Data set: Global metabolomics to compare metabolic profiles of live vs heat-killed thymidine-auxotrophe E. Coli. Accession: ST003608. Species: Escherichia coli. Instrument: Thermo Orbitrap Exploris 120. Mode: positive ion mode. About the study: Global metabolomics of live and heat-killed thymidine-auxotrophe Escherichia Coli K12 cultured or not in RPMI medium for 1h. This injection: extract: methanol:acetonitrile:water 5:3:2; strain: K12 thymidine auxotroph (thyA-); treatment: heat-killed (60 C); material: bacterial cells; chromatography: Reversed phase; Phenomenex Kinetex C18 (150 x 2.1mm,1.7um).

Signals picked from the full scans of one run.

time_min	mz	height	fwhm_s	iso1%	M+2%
2.05	203.086	1.8e5	4	-	-
2.05	523.129	1.7e5	4	-	-
2.05	163.098	1.6e5	2	-	-
2.05	137.060	1.6e5	1	-	-
2.05	875.279	1.5e5	3	-	-
2.05	97.046	1.3e5	2	-	-
2.05	197.848	1.2e5	2	-	-
2.05	163.112	9.0e5	2	-	-
2.05	460.270	8.2e5	3	29	-
2.05	140.082	8.0e5	3	-	-
2.05	279.093	7.2e5	2	-	-
2.05	304.300	6.7e5	2	23	-
2.05	221.053	4.5e5	4	28	-
2.05	473.265	4.1e5	3	-	-
2.05	119.048	3.3e5	2	-	-
2.05	115.050	3.0e5	4	-	-
2.05	482.103	2.8e5	2	-	-
2.05	542.250	2.4e5	5	-	-
2.05	516.332	2.3e5	3	-	-
2.05	932.661	2.2e5	4	-	-
2.05	854.297	2.1e5	3	84	-
2.05	767.340	2.1e5	5	-	-
2.05	101.051	2.1e5	4	-	-
2.05	151.075	1.8e5	2	-	-
2.05	828.275	1.7e5	3	-	-
2.05	931.311	1.5e5	4	-	-
2.05	222.053	1.3e5	4	-	-
2.06	203.081	4.8e5	6	-	-
2.06	96.794	3.4e5	2	-	-
2.06	354.111	3.1e5	2	-	-
2.06	433.295	2.5e5	2	-	-
2.06	243.565	2.3e5	2	-	-
2.06	528.290	1.8e5	7	-	-
2.06	80.037	1.3e5	11	-	-
2.06	295.227	6.0e5	2	-	-
2.06	313.237	5.7e5	1	-	-
2.06	427.134	3.4e5	7	-	-
2.06	388.171	3.3e5	2	-	-
2.06	416.137	3.2e5	2	85	-
2.06	779.471	2.6e5	5	-	-
2.06	445.233	2.4e5	2	-	-
2.06	250.572	2.3e5	2	-	-
2.06	427.142	1.4e5	7	-	-
2.06	499.244	1.3e5	3	-	-
2.06	244.012	1.2e5	2	-	-
2.07	434.217	9.4e5	1	-	-
2.07	416.207	6.5e5	1	-	-
2.07	853.294	5.1e5	4	-	-
2.07	863.323	3.0e5	4	43	-
2.07	827.272	2.7e5	4	-	-
2.07	517.255	2.6e5	4	-	-
2.07	487.105	3.4e5	5	-	-
2.07	450.189	2.4e5	4	-	-
2.07	242.567	4.4e5	5	-	-
2.07	329.175	3.3e5	1	-	-
2.07	457.224	2.5e5	5	-	-
2.07	192.138	9.1e4	3	-	-
2.08	834.417	4.4e5	2	-	-
2.08	387.154	2.4e5	2	-	-
2.08	311.164	4.4e5	2	28	-
2.08	813.314	3.2e5	5	35	-
2.08	737.330	3.2e5	2	-	-
2.08	285.242	2.9e5	2	-	-
2.08	432.258	1.6e5	2	-	-
2.08	354.111	1.5e5	1	-	-
2.08	119.086	1.2e5	4	-	-
2.08	438.262	1.1e5	3	-	-
2.08	449.237	8.9e4	2	-	-
2.09	544.327	4.9e5	2	-	-
2.09	795.287	2.3e5	1	-	-
2.09	102.291	1.9e5	1	-	-
2.09	404.184	1.8e5	2	-	-
2.09	199.180	1.8e5	2	-	-
2.09	102.092	1.7e5	5	-	-
2.09	409.139	1.6e5	2	-	-
2.09	171.138	1.1e5	2	-	-
2.09	197.597	9.3e4	2	-	-
2.09	89.507	7.0e5	26	-	-
2.09	327.008	2.6e5	2	-	-
2.09	329.005	2.5e5	2	-	-
2.09	110.522	2.5e5	2	-	-
2.09	728.604	1.4e5	8	-	-
2.09	809.352	1.3e5	3	-	-
2.09	331.002	9.1e4	1	-	-
2.09	178.991	7.4e4	2	-	-
2.10	489.106	2.7e5	3	-	-
2.10	804.396	1.0e5	1	-	-
2.10	477.150	7.6e5	3	-	-
2.10	367.154	2.6e5	1	-	-
2.10	401.196	2.5e5	3	-	-
2.10	545.137	1.9e5	2	-	-
2.10	835.420	1.8e5	2	-	-
2.10	200.972	1.1e5	2	-	-
2.10	227.201	5.5e4	3	-	-
2.11	735.627	4.1e5	13	-	-
2.11	470.288	3.2e5	2	-	-
2.11	298.347	2.9e5	2	-	-
2.11	793.320	2.8e5	2	-	-
2.11	251.128	2.5e5	2	-	-
2.11	760.370	2.4e5	1	-	-
2.11	76.039	2.3e5	3	-	-
2.11	119.049	2.2e5	5	-	-
2.11	74.060	2.1e5	1	-	-
2.11	470.226	1.8e5	1	-	-
2.11	765.325	1.7e5	1	-	-
2.11	82.053	1.6e5	7	-	-
2.11	408.251	1.5e5	2	-	-
2.11	402.191	1.4e5	2	-	-
2.11	258.279	1.4e5	4	-	-
2.11	271.188	9.8e4	2	-	-
2.11	343.266	7.8e4	5	-	-
2.11	409.188	6.7e4	2	-	-
2.11	167.118	4.9e4	2	-	-
2.11	357.170	7.1e5	2	20	-
2.11	374.196	5.7e5	2	20	-
2.11	402.228	5.3e5	2	-	-
2.11	379.152	4.8e5	2	24	-
2.11	823.367	2.5e5	1	66	-
2.11	512.276	1.4e5	3	-	-
2.11	745.558	1.4e5	3	-	-
2.11	818.412	1.3e5	1	-	-
2.11	172.170	1.3e5	2	-	-
2.11	249.206	1.2e5	2	-	-
2.11	112.519	1.1e5	5	-	-
2.11	447.689	9.4e4	4	-	-
2.11	723.587	6.6e4	11	-	-
2.11	479.204	5.7e4	3	-	-
2.11	150.128	7.9e5	6	-	-
2.11	415.212	7.2e5	2	32	-
2.11	877.532	6.1e5	1	37	10
2.11	432.202	2.5e5	1	-	-
2.11	110.522	1.9e5	4	-	-
2.11	295.190	1.6e5	1	-	-
2.11	457.205	1.2e5	1	-	-
2.11	453.168	1.2e5	2	-	-
2.11	335.306	9.7e4	9	-	-
2.11	483.249	7.0e4	2	-	-
2.11	343.212	6.0e4	5	-	-
2.11	255.196	5.3e4	2	-	-
2.12	452.261	5.7e5	4	-	-
2.12	407.146	4.3e5	2	23	-
2.12	253.264	3.8e5	7	-	-
2.12	211.087	2.7e5	2	-	-
2.12	393.298	2.0e5	3	-	-
2.12	437.157	1.9e5	2	-	-
2.12	255.600	1.4e5	1	-	-
2.12	479.739	1.3e5	4	-	-
2.12	453.301	1.2e5	2	-	-
2.12	527.367	1.0e5	2	66	-
2.12	235.133	9.4e4	1	-	-
2.12	100.012	7.3e4	3	-	-
2.12	549.380	6.7e4	2	-	-
2.12	113.321	6.4e4	2	-	-
2.12	416.243	5.8e4	1	-	-
2.12	354.932	5.2e4	2	-	-
2.12	664.492	4.8e4	1	-	-
2.12	120.056	4.6e4	2	-	-
2.12	423.178	4.0e5	2	31	-
2.12	126.103	3.7e5	3	-	-
2.12	505.353	2.6e5	1	55	-
2.12	247.087	1.2e5	2	-	-
2.12	547.200	1.1e5	5	-	-
2.12	749.330	1.0e5	3	-	-
2.12	300.290	9.8e4	1	-	-
2.12	724.590	8.0e4	8	-	-
2.12	467.147	7.9e4	2	-	-
2.13	451.173	6.3e5	2	22	-
2.13	429.191	4.9e5	1	23	-
2.13	483.340	3.0e5	2	57	-
2.13	446.254	2.6e5	2	24	-
2.13	97.076	2.5e5	3	-	-
2.13	508.197	2.3e5	4	21	-
2.13	402.358	2.2e5	3	26	-
2.13	201.185	1.9e5	3	-	-
2.13	419.226	1.5e5	4	-	-
2.13	136.087	1.4e5	2	-	-
2.13	497.228	1.2e5	1	-	-
2.13	195.993	1.2e5	8	-	-
2.13	485.818	1.2e5	2	-	-
2.13	378.212	1.0e5	1	-	-
2.13	95.061	1.0e5	2	-	-
2.13	507.831	9.1e4	2	-	-
2.13	481.220	7.6e4	2	-	-
2.13	279.232	6.8e4	3	-	-
2.13	72.081	5.6e4	1	-	-
2.13	552.202	5.4e4	2	-	-
2.13	99.056	8.8e5	2	-	-
2.13	101.071	8.0e5	2	-	-
2.13	110.071	7.6e5	1	-	-
2.13	140.082	6.4e5	2	-	-
2.13	128.118	4.9e5	3	-	-
2.13	461.327	3.7e5	2	61	-
2.13	101.035	3.6e5	2	-	-
2.13	112.087	3.6e5	2	-	-
2.13	153.114	3.1e5	2	-	-
2.13	122.071	3.0e5	2	-	-
2.13	163.098	2.9e5	2	-	-
2.13	365.172	2.9e5	3	-	-
2.13	103.087	2.2e5	2	-	-
2.13	751.346	2.0e5	2	50	-
